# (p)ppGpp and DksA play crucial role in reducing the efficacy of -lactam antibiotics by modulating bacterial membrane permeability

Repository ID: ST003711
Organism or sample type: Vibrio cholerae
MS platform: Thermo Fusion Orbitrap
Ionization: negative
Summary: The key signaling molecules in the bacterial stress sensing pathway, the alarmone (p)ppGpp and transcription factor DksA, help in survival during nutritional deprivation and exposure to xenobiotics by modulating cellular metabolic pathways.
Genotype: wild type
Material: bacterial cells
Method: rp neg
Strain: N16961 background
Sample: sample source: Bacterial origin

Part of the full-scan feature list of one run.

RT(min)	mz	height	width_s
9.62	507.0257	2.3e4	36
9.62	697.0478	2.3e4	37
9.62	645.0185	2.3e4	62
9.62	679.0568	2.3e4	27
9.62	625.0297	2.3e4	37
9.62	476.9796	2.3e4	41
9.62	613.0123	2.3e4	66
9.62	568.9868	2.3e4	41
9.62	627.0080	2.2e4	41
9.62	530.9895	2.2e4	55
9.62	320.9779	2.1e4	30
9.62	577.0475	2.1e4	43
9.62	675.0456	1.9e4	32
9.62	667.0208	1.9e4	43
9.62	581.0425	1.8e4	23
9.62	575.0325	1.8e4	41
9.62	473.0229	1.8e4	20
9.62	378.9830	1.7e4	20
9.62	336.9732	1.6e4	9
9.62	663.0093	1.5e4	34
9.65	348.9902	3.3e4	18
9.65	384.9902	2.8e4	36
9.65	506.9889	2.8e4	39
9.65	427.0009	2.8e4	43
9.65	571.0019	2.6e4	45
9.65	412.9853	2.6e4	39
9.65	545.0417	2.5e4	50
9.65	611.0141	2.5e4	43
9.65	697.0115	2.3e4	37
9.65	641.0236	2.2e4	43
9.65	495.0270	2.1e4	84
9.65	539.0325	2.0e4	37
9.65	593.0055	2.0e4	66
9.65	525.0356	1.9e4	25
9.65	541.0300	1.8e4	59
9.65	631.0028	1.8e4	62
9.65	483.0249	1.8e4	25
9.68	160.8419	3.2e4	46
9.68	553.0113	2.9e4	54
9.68	414.9818	2.8e4	16
9.68	501.0161	2.7e4	37
9.68	446.9879	2.4e4	37
9.68	567.0269	2.1e4	50
9.68	643.0393	2.0e4	39
9.68	223.0000	1.3e4	43
9.71	561.0170	3.5e4	41
9.71	665.0054	2.8e4	37
9.71	562.9956	2.6e4	54
9.71	611.0334	2.5e4	48
9.71	575.0145	2.4e4	43
9.71	471.0250	2.0e4	23
9.71	659.0146	2.0e4	43
9.71	612.9931	1.9e4	50
9.71	460.9876	1.9e4	9
9.71	661.0662	1.8e4	23
9.71	418.9761	1.8e4	32
9.71	489.0352	1.6e4	20
9.71	729.0176	1.6e4	37
9.71	170.8708	1.5e4	11
9.71	623.0330	1.5e4	27
9.71	588.0165	1.3e4	12
9.74	613.0293	3.4e4	39
9.74	514.9951	3.4e4	48
9.74	564.9919	3.4e4	37
9.74	632.9990	3.4e4	36
9.74	563.0322	3.3e4	48
9.74	525.0164	3.2e4	36
9.74	520.9857	3.1e4	37
9.74	430.9940	3.1e4	32
9.74	629.0240	3.0e4	41
9.74	645.0356	2.9e4	29
9.74	649.0107	2.9e4	41
9.74	444.9917	2.8e4	45
9.74	577.0114	2.7e4	55
9.74	559.0016	2.5e4	41
9.74	488.9794	2.3e4	41
9.74	494.9886	2.3e4	45
9.74	521.0231	2.3e4	46
9.74	476.9978	2.3e4	45
9.74	677.0419	2.3e4	32
9.74	589.0298	2.2e4	36
9.74	627.0451	2.2e4	34
9.74	607.0206	2.2e4	41
9.74	643.0204	2.1e4	46
9.74	634.9949	2.1e4	39
9.74	462.9823	2.0e4	39
9.74	591.0268	1.8e4	48
9.74	593.0426	1.7e4	45
9.74	644.9990	1.7e4	43
9.74	608.9990	1.5e4	32
9.74	677.0056	1.4e4	39
9.74	625.0482	1.4e4	12
9.77	162.8390	3.5e4	23
9.77	482.9887	3.2e4	48
9.77	434.9872	3.2e4	36
9.77	663.0263	3.1e4	34
9.77	532.9860	2.8e4	39
9.77	593.0234	2.6e4	39
9.77	536.9983	2.4e4	45
9.77	398.9872	2.3e4	20
